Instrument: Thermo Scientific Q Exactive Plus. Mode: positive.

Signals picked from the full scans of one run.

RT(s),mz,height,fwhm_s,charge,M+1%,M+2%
259,270.1551,1.8e6,7,1,10,-
260,86.0966,7.9e5,10,-,-,-
262,245.1500,4.1e5,5,-,-,-
264,255.1343,5.4e5,6,1,14,-
265,113.9640,1.1e6,48,-,-,-
265,285.1448,3.8e5,5,1,17,-
266,346.1977,7.3e5,4,1,14,-
266,86.0966,7.1e5,6,1,8,-
267,205.0873,3.8e5,6,1,10,-
268,229.1192,7.4e5,4,1,9,-
269,261.1450,3.3e6,4,1,12,-
269,298.0973,1.8e6,5,1,13,4
269,261.1316,5.6e5,3,1,13,-
269,133.0861,4.1e5,5,-,-,-
269,223.1082,1.1e6,4,1,13,-
270,206.0452,4.8e5,3,-,-,-
271,118.0864,3.1e6,61,-,-,-
271,247.1446,1.4e6,23,1,18,-
271,146.0603,2.1e6,5,1,9,-
271,159.0920,1.8e6,5,-,-,-
271,116.0707,1.5e6,19,1,6,78
271,132.0810,1.1e6,5,-,-,-
271,130.0652,1.1e6,5,-,-,-
271,144.0810,9.7e5,5,1,12,-
271,86.0967,8.1e5,21,-,-,-
271,206.0952,7.7e5,5,-,-,-
271,227.0796,7.3e5,8,-,-,-
271,170.0603,4.6e5,5,-,-,-
271,433.2451,4.5e5,4,1,23,-
271,326.2079,4.4e5,20,1,16,-
272,270.1552,3.8e6,4,1,12,-
272,88.0759,2.9e6,26,-,-,-
272,275.1105,1.0e6,5,1,11,-
273,332.1820,7.1e5,4,1,17,-
273,315.1191,4.9e5,4,-,-,-
274,457.3025,6.5e5,8,1,30,-
275,116.0707,1.6e6,7,1,5,-
276,237.1236,5.2e5,4,1,13,-
278,316.1971,1.1e6,11,1,12,-
278,312.1657,4.7e5,4,-,-,-
